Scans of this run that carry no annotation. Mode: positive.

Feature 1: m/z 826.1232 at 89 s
188.0692 16
201.0980 4
205.0970 24
217.1033 7
292.9157 4
393.9762 4
458.0024 6
477.9757 4
514.6619 6
541.6802 4
558.0152 6
569.1031 4
597.0457 5
622.0288 100
623.0323 9
627.6551 5
644.0275 5
670.5811 5
744.0684 4

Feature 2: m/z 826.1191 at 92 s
125.0041 5
136.0816 6
138.0504 5
144.0481 6
188.0722 23
205.0978 21
210.9332 6
226.9130 5
249.0670 5
263.0571 6
333.0182 7
366.1510 4
374.9133 4
380.0110 7
449.8276 5
477.9820 5
513.8052 5
539.9974 5
616.9591 4
622.0316 100
623.0516 13
659.3350 6

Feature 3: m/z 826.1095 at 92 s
159.1047 4
188.0410 5
188.0712 16
205.1018 14
250.0931 4
270.9146 4
311.9579 4
331.9445 5
417.4611 5
621.9675 5
622.0269 100
623.0508 6
643.9907 5
659.2285 5

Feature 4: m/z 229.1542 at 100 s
84.0847 6
86.0973 57
112.0521 5
116.0704 100
122.0691 6
138.0654 5
151.0526 5
192.0778 7
216.0789 8
229.1561 73

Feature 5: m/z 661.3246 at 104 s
86.0943 11
131.0610 11
138.0925 11
147.0773 26
148.1139 10
178.0993 8
183.1131 10
189.0869 10
229.1204 28
244.1298 100
245.1339 41
247.1262 12
298.1381 42
304.1210 9
305.0639 9
399.1930 16
403.1313 9
461.2004 9
479.1696 8
496.2410 17
510.5847 17
661.3195 42

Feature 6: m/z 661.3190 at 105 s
113.0610 8
115.0352 8
147.0771 20
171.0950 7
185.0571 9
193.0612 8
201.1315 11
244.1306 100
245.1358 24
267.1325 7
268.1310 13
280.1300 11
312.1556 8
321.9679 7
327.1583 8
345.1915 13
352.1175 9
385.1350 7
480.2208 9
514.2413 9
607.0407 9
661.3273 55

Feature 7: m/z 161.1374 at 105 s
83.0874 15
84.0880 5
97.1022 30
101.0015 9
103.0247 9
107.0828 9
120.0791 10
123.8593 8
124.1138 16
125.0973 26
125.1195 16
132.9452 7
137.9789 7
142.1224 100
143.1082 19
143.1345 17
152.9987 8
161.1371 6

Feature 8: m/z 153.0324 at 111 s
86.9094 9
86.9727 12
107.0194 20
111.0174 6
113.0376 21
118.9993 6
119.0363 7
120.0254 48
125.0352 13
129.0220 11
133.0352 56
142.0401 74
148.0384 10
150.9914 9
153.0319 100

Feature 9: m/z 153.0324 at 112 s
88.0153 5
104.0356 9
107.0153 15
113.0191 10
113.0364 16
117.9305 6
120.0261 38
129.0298 13
132.9801 6
133.0348 77
135.0508 8
137.0866 8
139.0346 16
142.0347 30
149.0291 10
150.0281 8
153.0321 100

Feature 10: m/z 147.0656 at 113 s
84.9725 63
86.0972 60
92.0244 53
103.0398 77
104.0323 98
107.9520 49
119.0060 58
126.0436 100
128.9688 40
133.0196 67
133.0342 93
136.9501 70
147.0680 67

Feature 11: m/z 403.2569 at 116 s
86.0956 10
129.0999 9
184.1544 14
185.1644 23
186.1166 10
191.1028 100
193.1113 11
202.0930 12
203.1017 9
213.1592 28
231.0956 17
276.9431 10
282.1456 9
282.9852 9
297.1816 10
309.0650 11
314.2065 10
336.1838 10
344.3517 10
378.0012 13
385.2436 18
403.2585 42

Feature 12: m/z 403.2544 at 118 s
115.0539 7
124.0407 8
160.0316 9
171.0762 10
177.0882 8
185.1669 46
191.1029 100
203.1037 7
205.0561 7
213.1617 31
227.7967 7
232.1191 8
236.1528 7
240.1364 7
241.1252 11
311.0942 7
315.2216 8
329.3853 8
357.9985 8
398.6793 9
401.6963 8
403.2534 24

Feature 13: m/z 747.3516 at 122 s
153.1109 7
173.1308 10
201.1237 18
205.0905 5
222.0731 5
244.1313 83
245.1374 9
268.1394 6
286.1009 5
308.1153 6
316.1495 7
393.1740 6
404.1868 6
490.1093 6
504.2287 6
596.8738 5
609.3431 6
631.4717 6
676.6970 6
700.8367 8
728.7712 6
747.3489 100

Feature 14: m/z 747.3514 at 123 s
147.0787 9
173.1295 10
175.0736 3
201.1235 10
227.1007 3
227.1348 3
229.1634 3
244.1295 63
245.1281 5
316.1464 9
317.1550 3
395.1610 3
468.2055 7
496.3337 3
544.2046 3
571.1750 3
572.5073 3
589.1232 3
705.9569 3
711.3345 3
729.3409 4
747.3523 100

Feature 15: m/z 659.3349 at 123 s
96.9216 10
143.0726 13
169.1340 12
213.0869 11
215.1019 25
229.1265 17
287.0795 10
321.1088 12
331.1145 13
359.7876 11
363.1322 11
376.4444 10
400.1867 19
414.1967 12
459.0396 11
473.1693 10
508.1818 12
513.2307 11
514.1500 10
573.1139 11
586.0867 11
659.3425 100

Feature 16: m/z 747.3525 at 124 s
86.1009 3
147.0782 6
171.0754 4
173.1087 3
173.1298 17
201.1269 5
204.0704 3
240.1000 4
244.0541 3
244.0867 3
244.1293 62
245.1317 11
258.1103 3
316.1509 5
345.1781 6
357.7622 3
372.1845 5
487.2207 3
504.2348 5
505.2271 4
602.5434 3
747.3511 100

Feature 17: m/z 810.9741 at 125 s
128.0723 9
138.0566 36
146.0837 6
168.0630 5
170.0818 34
187.0410 5
188.0928 100
189.0951 14
200.0534 5
204.0867 14
218.0668 15
405.1534 7
421.1461 20
423.1617 8
485.8778 5
608.2259 26
609.2266 11
710.2748 5
742.6151 7
742.6860 6
747.9529 5
805.6598 6

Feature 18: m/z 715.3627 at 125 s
129.1056 11
143.0714 13
195.0759 14
230.1153 24
258.1802 11
274.1516 12
288.2087 11
346.0103 10
353.2266 14
371.1964 10
436.1349 10
443.6887 16
486.2563 100
487.2512 16
497.1355 14
516.8861 11
531.1959 11
545.7335 13
587.1744 11
630.3420 12
644.6003 11
715.3546 62

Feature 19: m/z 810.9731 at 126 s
126.0522 14
128.0718 20
138.0561 50
168.0703 41
170.0808 51
182.0481 19
188.0938 100
200.0567 40
204.0849 30
218.0716 15
403.1316 39
405.1511 17
409.1827 14
421.1416 13
423.1613 27
445.1451 16
590.2324 13
608.2280 81
609.2194 21
739.2046 15
742.9408 14
795.3363 17

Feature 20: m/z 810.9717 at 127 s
138.0543 39
168.0658 41
170.0837 45
186.0752 18
188.0905 100
189.0949 33
195.1121 10
204.0872 25
206.1049 10
218.0678 28
358.9964 10
421.1385 9
423.1700 13
443.1805 10
474.7027 10
506.7619 12
590.2371 18
591.6724 10
608.2301 13
617.7433 12
696.0873 9
712.4763 10

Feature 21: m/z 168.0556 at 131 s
84.9591 4
85.0635 1
89.0615 1
102.9714 2
113.0352 1
115.0160 2
117.0411 3
125.9861 1
126.0450 10
133.0307 3
135.0512 4
137.0169 1
139.0259 1
139.0524 11
139.1859 1
143.9984 1
146.0435 2
148.0590 11
149.9654 1
155.0471 5
163.0285 2
168.0543 100

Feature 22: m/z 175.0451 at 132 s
98.0134 2
113.0376 1
117.0407 1
126.0439 3
132.9818 1
133.0355 10
135.0489 1
142.0422 2
146.0426 21
155.0468 24
175.0449 100

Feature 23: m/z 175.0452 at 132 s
98.0138 1
103.0393 1
113.0377 3
120.0263 1
126.0438 6
133.0329 7
135.0510 2
136.0238 1
142.0403 3
146.0428 21
155.0472 24
159.0341 1
169.0020 1
175.0450 100

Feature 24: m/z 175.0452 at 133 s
98.0131 1
107.0173 2
114.9711 1
117.0390 1
120.0258 1
126.0461 6
127.0150 1
133.0370 5
141.0492 1
146.0433 18
155.0470 21
175.0454 100

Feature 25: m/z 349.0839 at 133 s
150.0567 3
157.0155 2
159.0326 1
161.0151 2
163.0297 4
171.1462 2
175.0289 2
177.0455 4
189.0485 2
195.0532 3
199.1454 10
203.0587 4
205.0412 2
207.0583 2
221.0732 10
251.0763 3
265.0656 2
265.0961 3
291.0755 14
305.1005 3
313.0551 2
349.0829 100

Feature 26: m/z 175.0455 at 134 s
89.0096 1
126.0445 2
132.0497 1
133.0341 5
142.0391 2
146.0417 11
155.0479 13
155.9868 1
159.9694 1
175.0452 100

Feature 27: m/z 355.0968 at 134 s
86.0978 8
99.0693 8
129.1023 10
166.0906 9
174.0224 9
193.0524 8
207.0560 10
225.1630 8
226.1317 9
227.1041 9
245.0871 8
265.1275 12
280.0923 9
291.1022 9
297.0955 72
298.0974 10
306.3822 10
311.1483 8
330.9968 16
335.0946 12
353.0865 16
355.0974 100

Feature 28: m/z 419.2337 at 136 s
102.0592 12
104.0543 19
106.0511 13
120.0700 15
154.0153 16
159.1153 15
171.1493 42
172.1483 13
190.1341 14
199.1445 87
201.1243 25
203.1316 11
219.1335 14
221.0955 100
229.1239 28
229.1522 20
282.1822 12
287.1527 12
330.1868 38
381.3925 12
417.2327 24
417.2669 19

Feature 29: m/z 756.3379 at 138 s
86.0964 15
136.0771 27
185.0893 17
212.1021 13
222.9662 12
243.1165 14
249.1655 20
269.1090 13
272.1237 17
277.1564 13
286.1404 31
352.1175 12
403.1845 12
430.2515 14
449.1999 21
486.1727 11
550.2567 18
613.6241 15
651.3242 15
738.3392 12
748.1940 12
756.3371 100

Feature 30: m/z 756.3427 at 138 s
86.0975 9
136.0766 17
144.0628 4
185.0923 4
207.0980 7
258.1462 7
272.1221 5
274.1003 5
286.1395 16
308.1438 4
314.1742 5
402.1531 4
421.2026 4
449.2040 9
453.2012 5
532.2384 8
550.2505 10
633.2917 7
651.3051 14
652.3055 12
754.3151 7
756.3398 100

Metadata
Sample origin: Homo sapiens
MS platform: maXis impact HD
Extract: 90% ethanol-water
Material: stool (fecal swab)
Method: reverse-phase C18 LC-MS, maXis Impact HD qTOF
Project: American Gut Phase 1 - Metabolomics
